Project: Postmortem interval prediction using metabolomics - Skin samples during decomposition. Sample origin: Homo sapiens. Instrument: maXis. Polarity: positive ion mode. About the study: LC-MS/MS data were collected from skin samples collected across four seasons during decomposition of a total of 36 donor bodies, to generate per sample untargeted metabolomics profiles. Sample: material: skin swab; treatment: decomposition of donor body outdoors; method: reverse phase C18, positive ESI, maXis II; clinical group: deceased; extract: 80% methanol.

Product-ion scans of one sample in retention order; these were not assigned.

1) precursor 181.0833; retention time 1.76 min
m/z	Intensität
83.076	234
91.056	108
106.034	216
123.042	195
135.085	268
141.994	165
150.954	113
155.113	173
159.033	290
159.963	411
163.084	234
177.979	238
181.079	1000

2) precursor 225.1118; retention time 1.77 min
m/z	Intensität
105.032	185
107.089	108
109.063	175
122.165	220
124.115	182
181.054	185
189.114	140
191.178	122
209.159	108
225.112	1000

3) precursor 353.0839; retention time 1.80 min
m/z	Intensität
99.042	83
127.037	290
149.060	55
169.081	266
181.087	83
183.100	241
185.194	190
190.133	238
195.090	207
222.953	159
233.077	152
241.032	145
245.008	128
254.009	176
262.095	135
267.026	100
282.103	148
287.095	172
295.058	169
307.092	97
329.079	210
351.083	148
351.113	179
351.188	141
351.217	186
353.087	1000

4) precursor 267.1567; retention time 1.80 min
m/z	Intensität
107.084	479
143.091	704
185.156	549
207.079	718
225.008	366
230.041	817
231.136	676
233.123	676
241.095	1000
245.048	535
246.058	577
248.118	803
249.149	507
255.058	507
258.021	450
265.054	479
265.144	634

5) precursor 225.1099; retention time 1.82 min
m/z	Intensität
137.087	177
151.062	136
153.088	96
179.107	182
194.045	110
207.053	102
207.128	152
208.043	115
219.047	163
225.110	1000

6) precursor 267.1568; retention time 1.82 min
m/z	Intensität
91.059	190
105.035	208
109.992	186
135.113	128
175.077	150
181.077	204
198.961	164
207.138	164
223.212	201
237.047	201
244.031	201
249.142	204
251.248	208
256.055	179
263.057	307
263.084	106
265.263	51
267.159	1000

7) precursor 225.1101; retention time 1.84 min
m/z	Intensität
99.047	77
107.080	55
159.971	102
165.029	82
187.826	45
197.804	58
207.105	47
207.135	64
208.102	68
209.141	68
225.111	1000

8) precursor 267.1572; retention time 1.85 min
m/z	Intensität
105.014	150
135.089	121
160.076	131
161.041	129
168.831	72
171.030	86
219.182	91
223.822	86
227.025	115
227.077	86
233.153	161
247.203	80
248.244	121
249.123	161
258.024	72
265.100	169
265.261	113
267.160	1000

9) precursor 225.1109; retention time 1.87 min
m/z	Intensität
111.080	74
167.039	62
180.044	102
187.056	89
206.052	59
207.098	64
211.035	92
212.063	66
225.109	1000

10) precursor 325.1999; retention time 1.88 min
m/z	Intensität
83.082	312
105.032	224
116.061	140
149.026	210
151.075	129
160.999	191
181.044	51
190.137	206
233.072	184
265.124	173
285.041	162
285.125	279
285.280	243
286.279	132
306.033	125
310.135	165
315.007	184
323.185	202
323.226	85
323.259	162
325.201	1000

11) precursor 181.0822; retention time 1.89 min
m/z	Intensität
105.036	134
159.956	36
163.142	145
176.033	103
181.080	1000

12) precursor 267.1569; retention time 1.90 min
m/z	Intensität
83.085	121
131.942	33
136.051	73
149.027	84
163.172	43
205.195	95
214.020	93
219.878	67
223.057	59
223.218	100
225.042	95
232.137	136
245.058	110
247.087	32
247.240	56
249.043	97
249.160	63
249.197	119
267.155	1000

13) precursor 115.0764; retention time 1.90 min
m/z	Intensität
98.405	49
109.098	187
115.073	1000

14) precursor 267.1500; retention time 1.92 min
m/z	Intensität
115.075	724
121.097	532
151.109	500
154.954	489
187.109	330
209.112	1000
215.016	564
216.034	351
221.068	394
233.028	809
243.144	564
245.050	340
248.068	330
249.181	298
251.180	670
263.059	224
265.097	511

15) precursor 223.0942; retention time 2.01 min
m/z	Intensität
84.893	19
125.089	19
172.955	23
181.085	21
205.071	14
207.074	24
221.077	18
223.092	1000

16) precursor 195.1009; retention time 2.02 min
m/z	Intensität
109.064	136
111.080	122
177.061	132
179.039	148
195.099	1000

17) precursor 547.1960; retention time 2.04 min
m/z	Intensität
113.957	11
233.006	15
233.079	159
234.062	24
257.100	18
267.005	11
269.843	11
278.709	10
291.090	21
313.944	12
336.979	10
337.105	1000
338.106	202
339.102	17
374.994	10
453.324	10

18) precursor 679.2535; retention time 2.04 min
m/z	Intensität
148.063	16
213.995	14
234.051	15
261.052	13
261.117	20
270.093	15
271.119	13
275.162	13
291.070	14
292.975	13
330.041	19
336.089	12
337.019	12
337.101	477
338.109	97
339.108	33
344.078	12
354.211	13
364.184	14
365.037	24
365.136	1000
366.023	13
366.139	303
367.154	16
381.126	11
395.205	17
447.110	12
467.126	13

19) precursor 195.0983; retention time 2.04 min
m/z	Intensität
99.085	157
107.084	134
133.104	111
135.086	109
151.070	151
187.059	159
193.085	131
195.098	1000

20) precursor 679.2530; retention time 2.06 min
m/z	Intensität
241.051	14
243.100	16
263.976	14
273.042	14
288.949	14
303.097	23
336.077	14
336.993	16
337.022	29
337.104	550
338.058	21
338.107	144
339.103	20
364.179	19
364.935	13
365.135	1000
365.184	38
366.091	47
366.136	300
367.108	14
367.129	20
383.087	32
467.193	80
483.152	17
489.193	15
495.208	16
515.950	14
677.178	16

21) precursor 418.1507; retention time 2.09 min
m/z	Intensität
105.024	180
123.051	220
139.040	171
149.061	183
152.049	147
176.984	141
177.068	217
192.102	199
211.092	196
223.013	138
230.140	156
233.065	330
234.084	171
239.152	144
246.059	190
249.152	156
253.155	196
253.726	141
273.063	144
288.970	150
303.088	1000
304.088	312
317.064	138
345.992	171
357.087	150
371.116	177
403.152	159
416.066	168

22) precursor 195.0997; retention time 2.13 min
m/z	Intensität
95.090	1000
123.083	966
133.090	763
149.062	661
179.105	356

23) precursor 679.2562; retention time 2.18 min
m/z	Intensität
185.090	14
197.029	14
204.136	14
211.064	10
238.966	14
255.124	12
271.032	20
297.086	12
320.124	10
331.086	12
337.011	15
337.105	516
338.025	18
338.109	98
338.957	10
341.035	13
365.033	35
365.134	1000
365.336	10
366.031	20
366.143	230
367.136	44
373.137	11
376.100	10
383.060	16
468.033	12
522.278	11
662.997	12

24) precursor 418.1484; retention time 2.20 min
m/z	Intensität
105.034	33
116.030	33
116.068	161
117.072	38
118.076	47
139.042	47
151.038	60
173.042	34
175.038	25
181.057	41
183.065	25
185.081	33
207.102	25
208.055	26
220.034	35
233.045	39
233.076	48
234.063	42
237.162	26
241.036	27
245.051	59
303.026	65
303.085	1000
304.064	39
304.092	167
305.100	28
355.106	26
401.211	27

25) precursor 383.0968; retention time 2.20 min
m/z	Intensität
101.055	180
127.110	131
171.102	99
175.034	92
184.106	90
221.090	133
225.052	83
226.058	116
232.985	58
237.130	81
249.095	75
251.063	133
267.063	51
274.018	94
282.051	116
291.131	109
310.203	109
322.968	60
331.111	64
345.223	143
349.130	131
349.225	83
363.239	88
367.125	107
381.058	77
381.131	94
381.183	167
383.099	1000

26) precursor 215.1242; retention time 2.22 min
m/z	Intensität
111.042	56
155.057	79
155.111	59
171.128	76
175.065	66
181.027	114
181.084	224
197.158	42
199.098	75
199.124	69
215.126	1000

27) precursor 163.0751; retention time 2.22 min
m/z	Intensität
91.043	130
104.999	81
105.035	244
121.101	112
163.071	1000

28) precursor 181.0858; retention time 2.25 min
m/z	Intensität
123.048	209
125.099	138
135.082	138
138.087	202
159.969	125
161.975	138
163.084	344
166.065	84
175.124	64
176.115	165
181.084	1000

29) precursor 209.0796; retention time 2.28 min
m/z	Intensität
105.037	419
149.020	175
149.061	802
158.109	130
163.033	140
166.067	94
178.034	172
178.069	386
179.024	217
179.065	188
181.094	247
182.095	156
190.083	172
190.119	279
193.122	175
194.027	270
194.058	406
209.076	1000

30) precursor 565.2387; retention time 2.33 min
m/z	Intensität
107.047	37
190.146	64
205.075	43
240.094	35
249.108	65
251.048	63
251.122	1000
251.192	49
252.123	61
253.146	36
262.129	44
274.056	38
275.053	36
289.097	44
325.146	38
327.230	37
329.335	34
337.090	158
338.114	44
346.125	54
353.214	36
365.096	52
365.133	214
366.140	58
402.158	38
421.111	55
545.037	39
563.133	63

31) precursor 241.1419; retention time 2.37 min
m/z	Intensität
109.044	103
123.059	91
153.090	64
162.068	48
163.073	125
164.078	227
165.077	57
173.016	63
179.065	20
181.045	39
183.182	35
199.091	80
200.202	72
207.122	95
220.045	51
223.064	49
239.033	43
241.140	1000

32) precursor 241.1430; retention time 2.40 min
m/z	Intensität
123.073	42
135.076	51
137.107	51
162.089	45
164.082	85
164.103	41
166.083	59
166.162	42
167.083	49
181.048	35
183.102	41
186.057	36
193.021	34
195.106	37
200.172	51
200.192	38
206.161	47
207.149	84
208.998	69
211.138	52
213.019	44
222.077	44
222.825	49
223.162	40
223.186	40
227.069	45
239.233	65
241.139	1000

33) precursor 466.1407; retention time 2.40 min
m/z	Intensität
155.033	294
163.074	358
169.007	332
169.053	273
181.082	315
184.003	348
191.033	337
225.112	294
226.155	321
228.170	310
239.133	380
240.074	278
241.117	1000
241.143	652
250.074	326
261.117	417
265.099	315
267.123	278
273.080	267
279.117	353
281.028	283
281.132	647
282.130	385
283.155	326
303.133	380
350.132	449
418.080	283
431.161	300

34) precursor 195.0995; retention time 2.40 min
m/z	Intensität
83.049	128
135.029	109
149.100	85
153.096	79
167.059	93
177.135	111
179.074	101
195.097	1000

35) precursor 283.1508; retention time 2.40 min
m/z	Intensität
95.081	106
97.107	89
105.032	92
109.105	86
111.066	79
135.121	75
150.138	128
163.082	73
171.147	76
185.156	194
194.039	69
205.132	83
207.156	91
243.045	67
247.033	76
247.248	229
252.131	76
255.052	72
258.981	69
259.027	91
263.228	89
264.095	73
265.082	78
265.133	240
265.247	191
281.071	83
281.141	213
283.148	1000

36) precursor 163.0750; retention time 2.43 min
m/z	Intensität
105.036	269
106.034	62
120.056	79
155.110	47
159.054	96
163.077	1000

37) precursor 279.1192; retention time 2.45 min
m/z	Intensität
92.051	154
93.049	42
108.046	94
108.066	34
110.059	42
111.082	48
123.079	36
124.088	127
149.022	34
155.097	30
156.012	344
157.014	34
166.047	51
175.097	109
186.027	139
187.034	35
193.170	45
204.043	1000
205.002	63
206.038	99
213.117	137
234.141	33
243.055	37
243.120	192
243.162	33
245.225	40
261.086	32
277.173	34

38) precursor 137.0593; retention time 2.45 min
m/z	Intensität
108.963	80
137.059	1000

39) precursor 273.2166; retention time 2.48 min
m/z	Intensität
142.030	204
149.070	421
160.029	241
160.061	495
181.076	370
187.099	190
195.056	264
197.089	241
201.089	273
205.117	315
208.174	301
216.161	204
221.085	171
225.014	264
226.178	949
227.186	1000
228.964	204
237.190	241
238.088	236
244.106	222
245.088	245
247.094	208
250.939	231
254.143	444
254.184	181
255.013	185
256.134	227
256.190	426

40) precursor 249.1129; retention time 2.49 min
m/z	Intensität
133.016	814
141.027	886
159.080	543
160.064	657
160.086	886
161.080	1000
179.059	529
184.163	600
186.153	971
188.071	614
189.114	529
192.068	357
198.059	757
199.020	357
205.202	443
212.133	886
213.119	257
219.094	471
231.130	643
232.168	971

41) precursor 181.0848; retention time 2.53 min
m/z	Intensität
97.065	124
105.020	153
105.033	167
130.970	105
155.074	169
157.982	124
163.073	116
163.108	132
177.984	191
181.084	1000

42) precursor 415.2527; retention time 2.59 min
m/z	Intensität
104.105	131
130.127	123
133.087	268
148.066	141
149.031	129
160.994	125
161.049	107
165.056	107
186.094	109
205.047	111
206.051	137
217.062	133
217.098	222
221.120	143
233.035	115
233.080	302
239.123	115
239.145	115
265.162	139
294.134	143
309.178	107
327.187	145
341.077	111
359.158	115
361.079	115
387.129	149
413.127	131
415.247	1000

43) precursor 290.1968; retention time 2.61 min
m/z	Intensität
105.036	633
109.104	606
115.968	560
118.089	422
130.091	505
139.041	450
167.142	569
172.141	495
181.057	523
188.082	853
189.007	716
189.099	486
194.121	486
195.057	752
201.010	459
212.074	523
212.159	1000
213.082	688
214.109	431
230.176	514
236.169	642
253.108	431
253.150	468
259.039	486
271.083	477
273.097	431
273.136	706
288.100	468

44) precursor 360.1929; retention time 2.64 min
m/z	Intensität
99.082	83
105.035	166
128.071	95
163.076	1000
164.056	98
164.083	98
170.080	75
172.062	109
174.077	126
181.068	125
183.068	111
191.062	94
204.069	87
213.083	84
213.150	90
224.116	79
258.158	106
264.156	163
299.207	76
306.167	99
317.153	92
319.087	87
323.140	84
324.184	94
333.214	83
358.172	90
358.199	141
360.193	417

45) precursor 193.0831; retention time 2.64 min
m/z	Intensität
105.071	170
111.082	211
135.073	149
135.127	71
147.118	128
148.058	167
149.043	146
149.095	128
150.052	152
157.053	131
161.055	307
166.095	190
174.093	143
175.096	1000
177.067	86
180.072	152
193.084	509

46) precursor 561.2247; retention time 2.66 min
m/z	Intensität
163.033	120
164.082	142
213.043	173
231.043	163
232.056	101
233.076	141
247.049	122
249.070	269
250.106	190
277.070	707
279.099	112
287.135	115
299.992	98
309.136	406
313.028	105
337.055	120
337.103	1000
338.112	106
366.125	122
383.066	120
385.136	96
386.166	130
387.133	957
388.131	110
389.120	113
390.100	123
392.206	120
405.131	147

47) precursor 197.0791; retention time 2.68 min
m/z	Intensität
95.006	538
105.032	436
105.058	402
129.057	487
133.097	316
134.099	325
139.081	359
140.077	444
155.044	248
166.991	436
179.107	1000
180.100	479
181.100	624

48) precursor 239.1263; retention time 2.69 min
m/z	Intensität
82.075	94
95.009	70
99.048	45
105.035	443
117.094	91
122.109	58
125.094	87
163.076	1000
163.108	82
163.888	45
164.074	58
165.089	209
179.114	108
181.062	80
193.109	119
195.106	113
196.043	73
197.158	51
209.068	105
210.066	113
217.049	92
221.073	84
221.099	91
222.109	86
222.155	58
223.143	92
235.072	70
239.124	729

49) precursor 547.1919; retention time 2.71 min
m/z	Intensität
111.045	20
205.077	27
206.064	18
207.092	22
233.078	144
235.097	17
253.051	19
261.111	35
280.102	23
281.097	20
299.125	18
300.105	22
309.061	18
309.105	19
311.083	20
336.973	22
337.021	63
337.103	1000
338.065	46
338.107	124
346.177	19
365.101	27
365.134	44
371.134	18
428.199	19
431.153	21
544.203	20
545.193	26

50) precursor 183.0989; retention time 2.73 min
m/z	Intensität
112.957	58
123.040	46
125.059	41
137.071	65
155.066	38
159.947	37
159.977	53
165.079	27
183.099	1000

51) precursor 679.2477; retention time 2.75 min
m/z	Intensität
189.125	12
191.067	13
243.105	12
285.134	22
295.160	12
315.078	13
333.064	12
337.102	521
337.171	13
338.060	25
338.113	105
339.118	23
350.752	13
352.118	14
352.182	20
353.142	13
363.023	13
363.159	12
364.991	21
365.137	1000
366.013	13
366.138	194
367.136	25
368.227	15
387.159	13
394.152	12
422.289	13
508.340	14
